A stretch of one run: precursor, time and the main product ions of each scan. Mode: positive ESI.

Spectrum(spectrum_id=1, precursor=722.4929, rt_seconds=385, mzs=[108.083,117.087,175.133,233.173,439.205,495.265,551.329,552.332,607.391,608.395,663.455,664.457,665.461,685.434], intensities=[49,100,59,61,65,149,312,76,414,174,999,489,100,125])

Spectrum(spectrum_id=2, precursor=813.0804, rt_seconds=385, mzs=[157.101,175.130,186.124,233.174,273.189,447.297,634.575,652.592,653.591,679.474,795.546,809.610,810.598,813.082], intensities=[288,344,299,351,299,264,396,719,217,214,214,246,357,999])

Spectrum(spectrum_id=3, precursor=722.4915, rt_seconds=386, mzs=[117.087,175.130,233.175,383.141,439.206,495.267,551.328,552.333,607.392,608.394,663.454,664.458,665.462,685.434], intensities=[89,72,43,41,46,151,193,85,284,143,999,461,77,92])

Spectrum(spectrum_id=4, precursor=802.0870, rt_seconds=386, mzs=[117.089,175.132,186.122,215.144,233.173,244.165,273.187,302.209,331.222,447.297,505.336,621.416,798.519,800.536], intensities=[967,755,999,911,810,994,946,830,399,607,753,688,593,868])

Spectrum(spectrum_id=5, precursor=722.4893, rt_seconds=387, mzs=[117.087,175.130,233.174,439.204,495.268,496.271,551.329,552.334,607.392,608.395,663.453,664.457,665.461,685.433], intensities=[99,58,49,55,144,57,190,82,234,113,999,498,85,103])

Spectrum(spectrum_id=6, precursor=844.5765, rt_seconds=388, mzs=[101.092,117.088,166.129,175.127,273.191,302.204,682.630,762.040,841.540,841.616,841.924,842.248,842.545,844.579], intensities=[43,50,43,72,63,48,55,47,999,122,115,149,476,403])

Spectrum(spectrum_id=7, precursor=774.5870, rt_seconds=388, mzs=[85.095,109.070,117.087,137.103,175.131,233.176,305.866,309.278,310.282,663.444,770.663,771.618,772.633,772.690], intensities=[251,201,204,198,377,185,324,999,207,207,201,336,226,267])

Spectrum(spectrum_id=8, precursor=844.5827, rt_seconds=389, mzs=[115.073,117.087,175.126,263.135,314.236,445.308,489.345,682.643,841.542,841.917,842.100,842.249,842.540,844.585], intensities=[56,81,64,51,50,101,56,73,931,216,61,177,468,999])

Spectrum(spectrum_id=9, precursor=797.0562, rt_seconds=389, mzs=[99.078,101.092,108.082,115.074,117.088,133.087,137.104,166.125,175.130,233.176,291.213,309.276,795.095,797.063], intensities=[236,279,205,217,578,178,262,472,999,412,214,347,183,996])

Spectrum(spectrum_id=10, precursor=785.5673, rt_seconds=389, mzs=[101.092,117.088,124.084,125.082,159.140,175.131,309.279,310.285,337.106,664.481,782.541,782.584,783.540,783.872], intensities=[154,179,366,245,336,201,380,245,223,157,160,162,605,999])

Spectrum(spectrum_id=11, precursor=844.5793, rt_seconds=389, mzs=[175.128,281.203,291.220,445.312,489.334,678.440,840.588,841.543,841.919,842.093,842.330,842.554,842.729,844.581], intensities=[48,31,38,32,45,32,32,582,122,58,43,260,33,999])

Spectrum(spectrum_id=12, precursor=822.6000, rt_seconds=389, mzs=[99.075,108.083,117.088,137.105,157.121,159.138,166.127,175.134,204.154,233.177,262.193,291.216,349.257,819.543], intensities=[362,337,999,389,320,295,649,632,379,793,283,347,245,240])

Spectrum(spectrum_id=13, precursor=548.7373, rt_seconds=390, mzs=[108.084,117.087,125.092,167.127,182.127,269.014,298.262,298.276,338.106,371.257,412.089,491.299,516.479,546.495], intensities=[661,931,323,240,270,248,390,451,458,270,263,293,421,999])

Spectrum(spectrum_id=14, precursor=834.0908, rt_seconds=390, mzs=[117.088,157.100,175.132,186.123,215.145,243.157,244.167,273.186,302.210,360.250,389.252,447.292,563.379,679.468], intensities=[631,559,770,622,566,477,999,814,972,475,438,456,423,545])

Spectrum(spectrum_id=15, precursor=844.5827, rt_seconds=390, mzs=[99.076,117.085,244.172,411.136,489.343,563.376,841.095,841.540,841.919,842.111,842.249,842.543,842.593,844.578], intensities=[23,29,21,25,36,36,37,269,58,42,22,116,110,999])

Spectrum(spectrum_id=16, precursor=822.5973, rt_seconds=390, mzs=[87.040,108.083,117.088,137.104,157.120,175.131,195.150,204.152,233.175,262.192,291.215,367.273,819.076,819.571], intensities=[320,390,658,342,250,962,254,330,999,305,386,260,252,331])

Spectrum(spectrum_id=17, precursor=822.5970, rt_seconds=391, mzs=[87.040,99.077,108.082,115.072,117.087,137.106,157.121,166.126,175.132,204.155,233.174,262.196,291.215,367.271], intensities=[203,365,406,385,882,667,324,784,999,377,869,380,570,240])

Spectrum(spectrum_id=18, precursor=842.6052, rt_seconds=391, mzs=[115.071,117.086,157.120,166.127,175.133,177.117,186.124,215.145,233.172,291.218,621.424,737.503,795.538,839.628], intensities=[435,380,484,503,999,404,404,453,429,496,441,496,588,551])

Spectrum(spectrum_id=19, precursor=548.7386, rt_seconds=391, mzs=[87.039,108.083,117.089,137.104,138.107,157.119,167.107,233.167,234.174,243.184,291.184,298.273,337.105,546.483], intensities=[271,613,999,374,152,214,132,296,243,132,132,292,448,419])

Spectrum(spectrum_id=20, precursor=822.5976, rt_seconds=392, mzs=[99.076,101.093,108.082,115.072,117.087,137.104,157.121,159.135,166.126,175.132,204.154,233.175,262.195,291.217], intensities=[218,261,285,444,719,464,413,211,369,999,470,967,453,501])

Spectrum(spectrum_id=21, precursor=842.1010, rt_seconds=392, mzs=[101.093,117.087,175.131,215.142,244.169,302.210,389.254,505.338,525.357,563.377,679.462,795.538,839.642,842.102], intensities=[296,277,403,284,325,332,361,280,293,277,325,377,306,999])

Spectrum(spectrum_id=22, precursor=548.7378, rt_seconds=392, mzs=[87.038,99.078,108.082,117.089,137.104,157.124,175.132,176.140,233.174,291.218,298.275,298.352,483.351,546.497], intensities=[116,258,999,724,156,171,693,116,195,120,149,207,137,135])

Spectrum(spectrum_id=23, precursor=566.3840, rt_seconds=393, mzs=[121.061,135.080,137.057,138.054,155.076,249.184,276.194,291.196,292.199,293.201], intensities=[109,41,70,70,22,76,21,999,197,25])

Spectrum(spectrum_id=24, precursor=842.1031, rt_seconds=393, mzs=[175.131,176.137,215.146,233.180,297.277,302.206,389.262,505.334,563.377,621.417,795.516,840.114,840.595,842.105], intensities=[419,221,359,395,237,224,256,369,242,216,242,235,219,999])

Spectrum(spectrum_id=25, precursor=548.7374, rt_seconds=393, mzs=[87.040,108.081,109.083,115.070,117.087,118.091,137.104,157.119,175.132,195.150,233.176,298.275,349.265,546.485], intensities=[335,999,111,199,823,203,484,156,656,102,402,113,104,294])

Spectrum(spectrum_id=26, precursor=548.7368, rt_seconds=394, mzs=[87.039,101.094,108.083,115.071,117.088,137.107,157.120,166.126,175.133,233.171,251.192,298.344,425.314,546.481], intensities=[215,140,999,150,676,215,234,232,712,393,188,138,130,224])

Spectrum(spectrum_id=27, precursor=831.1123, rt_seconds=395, mzs=[117.087,175.131,186.123,215.145,244.166,273.187,389.256,447.295,505.335,563.375,621.417,679.459,737.501,829.553], intensities=[726,685,974,798,770,999,678,873,666,675,597,639,489,654])

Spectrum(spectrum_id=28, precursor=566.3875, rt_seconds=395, mzs=[121.064,137.058,175.130,193.154,237.113,280.096,282.269,291.199,351.239,389.254,428.239,445.276,447.295,564.864], intensities=[108,134,147,97,104,90,87,999,101,87,90,97,110,113])

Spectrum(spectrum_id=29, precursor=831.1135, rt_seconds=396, mzs=[117.089,175.131,186.123,215.146,233.174,244.164,273.187,302.209,331.231,447.294,505.334,621.416,679.460,829.560], intensities=[563,529,999,675,418,537,827,487,404,492,406,462,417,384])

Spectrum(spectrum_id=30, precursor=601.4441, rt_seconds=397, mzs=[85.093,108.087,117.087,185.192,229.219,317.172,327.196,365.142,411.365,412.364,598.514,598.549,599.433,601.446], intensities=[119,173,137,128,116,382,107,203,898,430,143,182,769,999])

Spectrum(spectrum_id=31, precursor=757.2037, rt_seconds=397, mzs=[89.056,117.089,267.182,331.226,337.104,357.261,401.298,409.268,753.492,753.606,754.168,754.492,755.501,755.565], intensities=[73,118,95,85,73,136,107,79,999,140,85,972,273,161])

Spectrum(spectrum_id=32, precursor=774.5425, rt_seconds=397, mzs=[99.077,166.126,175.136,309.280,310.284,351.222,770.585,770.632,770.693,771.591,771.635,772.066,772.627,774.544], intensities=[104,100,97,315,150,109,154,249,161,213,315,106,227,999])

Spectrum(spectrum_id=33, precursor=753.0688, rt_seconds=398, mzs=[99.075,117.085,166.125,175.129,186.124,215.143,221.158,233.174,234.177,273.188,309.276,438.294,749.543,751.518], intensities=[248,688,392,544,368,248,220,408,244,668,999,232,220,504])

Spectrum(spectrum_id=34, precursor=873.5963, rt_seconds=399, mzs=[101.094,159.136,175.133,217.176,233.176,283.271,389.271,561.354,869.731,870.104,870.617,871.133,871.533,873.597], intensities=[53,115,136,140,85,53,66,61,58,80,68,61,66,999])

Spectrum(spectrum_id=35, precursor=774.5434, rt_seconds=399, mzs=[265.249,309.277,310.282,467.310,487.289,763.570,770.620,770.675,771.608,771.666,772.068,772.570,772.669,774.547], intensities=[152,418,147,117,132,137,323,191,229,353,288,293,154,999])

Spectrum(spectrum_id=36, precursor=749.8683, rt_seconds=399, mzs=[108.083,115.071,117.089,137.103,166.125,175.132,233.175,244.164,273.183,283.264,309.275,407.335,745.838,747.567], intensities=[501,267,703,432,432,539,255,288,358,350,999,271,452,345])

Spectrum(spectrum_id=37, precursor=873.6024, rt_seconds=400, mzs=[115.073,117.095,159.135,196.158,233.177,291.223,297.276,389.252,447.294,870.117,870.621,871.127,871.626,873.600], intensities=[59,36,40,39,38,41,50,44,81,53,50,128,78,999])

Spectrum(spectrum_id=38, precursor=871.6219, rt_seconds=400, mzs=[177.110,206.143,243.151,291.197,293.220,302.207,341.231,389.256,505.334,864.086,867.586,867.912,868.706,870.102], intensities=[500,794,487,487,602,717,525,781,999,512,858,845,666,589])

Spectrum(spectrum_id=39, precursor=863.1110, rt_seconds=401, mzs=[101.092,117.087,159.138,175.131,186.121,215.144,233.176,243.158,244.166,273.186,291.217,505.340,679.458,737.503], intensities=[535,899,459,717,822,669,514,636,908,999,579,425,442,425])

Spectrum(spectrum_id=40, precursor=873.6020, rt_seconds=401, mzs=[101.094,117.089,175.131,178.125,206.140,215.145,389.250,679.455,871.123,871.182,871.596,871.633,871.715,873.600], intensities=[38,40,38,31,30,52,38,39,74,34,49,64,32,999])

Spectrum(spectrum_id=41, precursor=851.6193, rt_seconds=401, mzs=[87.040,99.076,108.082,115.072,117.088,137.106,157.122,166.126,175.133,195.150,233.175,262.198,291.218,407.297], intensities=[234,262,595,395,999,236,342,675,810,266,881,318,466,206])

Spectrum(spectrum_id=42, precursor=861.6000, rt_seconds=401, mzs=[117.088,159.136,175.130,186.123,215.145,233.174,244.166,273.185,302.207,447.290,563.382,621.419,859.085,859.589], intensities=[762,516,999,902,586,619,866,939,579,673,583,559,699,493])

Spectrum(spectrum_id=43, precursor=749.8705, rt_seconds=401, mzs=[108.081,117.090,137.100,159.136,166.129,175.132,186.122,195.146,215.149,233.176,283.263,284.276,309.279,310.282], intensities=[615,728,448,493,407,484,547,344,348,814,723,335,999,515])

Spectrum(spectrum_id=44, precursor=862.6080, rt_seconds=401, mzs=[99.077,115.071,117.089,175.132,186.124,233.176,244.166,273.184,302.208,331.228,563.375,621.418,679.459,859.072], intensities=[507,409,957,544,533,503,999,772,712,622,514,429,425,519])

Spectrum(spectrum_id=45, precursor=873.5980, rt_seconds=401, mzs=[117.091,157.105,185.112,186.123,229.142,302.207,447.309,505.329,563.366,679.453,870.614,871.126,871.630,873.600], intensities=[26,33,19,26,19,30,23,23,20,28,32,74,92,999])

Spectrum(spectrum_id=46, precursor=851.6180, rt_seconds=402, mzs=[99.076,101.093,108.083,115.072,117.088,137.104,157.120,166.126,175.132,204.152,233.173,262.193,291.218,425.310], intensities=[249,253,426,255,572,250,359,447,595,435,999,492,408,157])

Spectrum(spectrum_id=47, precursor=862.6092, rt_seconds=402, mzs=[117.087,157.120,175.131,186.124,215.144,244.167,273.186,302.209,302.707,331.229,621.423,679.460,858.583,859.077], intensities=[737,500,714,844,792,660,999,635,492,498,409,474,477,612])

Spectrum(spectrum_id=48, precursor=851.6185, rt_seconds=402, mzs=[99.077,101.093,108.082,115.072,117.088,137.105,157.122,166.127,175.131,204.154,233.175,262.195,291.216,349.261], intensities=[212,195,372,423,579,492,340,244,853,274,999,462,180,233])

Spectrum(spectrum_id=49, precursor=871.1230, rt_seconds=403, mzs=[87.040,117.088,159.131,175.132,215.142,244.164,447.294,505.330,621.419,679.456,737.495,738.513,795.542,871.122], intensities=[165,303,226,579,173,379,306,294,232,185,194,206,194,999])

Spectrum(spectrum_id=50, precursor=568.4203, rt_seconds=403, mzs=[87.039,99.076,101.092,108.081,115.072,117.087,137.103,166.124,175.133,195.146,233.172,291.216,299.305,565.565], intensities=[216,125,168,675,231,999,339,182,462,144,208,127,157,159])

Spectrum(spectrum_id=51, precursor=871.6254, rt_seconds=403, mzs=[115.072,117.086,159.137,175.132,244.163,273.191,505.338,563.366,621.422,679.459,737.509,869.632,870.109,871.620], intensities=[215,322,210,272,212,307,235,250,287,237,245,210,367,999])

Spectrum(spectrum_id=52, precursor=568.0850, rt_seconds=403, mzs=[87.040,99.076,101.091,108.081,115.073,117.088,137.102,166.124,175.133,233.176,234.177,291.217,411.363,565.562], intensities=[389,254,160,938,320,999,688,363,469,396,170,193,356,146])

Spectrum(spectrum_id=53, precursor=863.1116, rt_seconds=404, mzs=[117.088,157.122,175.130,186.123,215.145,244.165,273.187,302.208,331.228,447.295,505.336,563.380,621.413,679.460], intensities=[629,546,751,999,563,970,960,683,513,516,466,402,428,530])

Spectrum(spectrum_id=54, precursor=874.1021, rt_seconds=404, mzs=[87.040,99.078,157.102,186.123,447.295,505.330,621.416,679.462,795.549,871.121,871.622,872.136,872.600,874.103], intensities=[14,17,14,27,16,16,16,27,14,109,68,55,88,999])

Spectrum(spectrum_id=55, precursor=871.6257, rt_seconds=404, mzs=[99.077,115.072,175.131,186.123,215.146,273.183,505.331,563.367,621.413,679.457,737.504,795.541,869.639,871.623], intensities=[146,144,223,305,183,196,164,132,193,217,264,183,168,999])

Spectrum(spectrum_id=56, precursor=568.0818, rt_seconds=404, mzs=[87.040,108.082,115.073,117.089,137.106,157.119,166.127,175.132,233.175,291.214,327.338,411.364,412.370,565.570], intensities=[195,756,140,999,186,181,187,544,227,205,155,758,118,148])

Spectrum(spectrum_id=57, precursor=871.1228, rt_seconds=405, mzs=[117.087,175.131,186.123,215.147,244.167,389.255,505.337,563.378,679.462,737.518,862.609,863.111,869.143,871.124], intensities=[76,98,123,100,116,97,96,92,92,76,75,86,102,999])

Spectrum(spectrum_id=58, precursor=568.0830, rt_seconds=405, mzs=[99.076,108.083,115.071,117.088,137.104,157.121,175.134,176.132,233.174,235.177,291.219,411.363,412.361,483.358], intensities=[160,689,116,999,166,96,669,221,291,85,90,543,130,104])

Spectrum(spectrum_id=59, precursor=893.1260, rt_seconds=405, mzs=[117.089,175.129,215.146,233.175,244.167,273.186,291.219,302.209,360.249,389.263,418.292,679.459,889.653,890.656], intensities=[999,462,582,865,713,747,407,689,593,465,410,489,486,503])

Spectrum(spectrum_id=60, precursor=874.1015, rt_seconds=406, mzs=[117.087,157.120,186.123,273.187,389.257,447.298,563.372,621.418,679.458,737.506,871.123,871.624,872.124,874.102], intensities=[15,13,19,13,13,15,17,22,18,13,94,103,72,999])

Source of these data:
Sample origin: Homo sapiens
Mass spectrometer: maXis
Study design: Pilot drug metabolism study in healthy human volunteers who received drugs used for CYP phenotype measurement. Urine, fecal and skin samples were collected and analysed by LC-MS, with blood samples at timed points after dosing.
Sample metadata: material: skin; clinical group: healthy
Dataset: DrugMetabolism
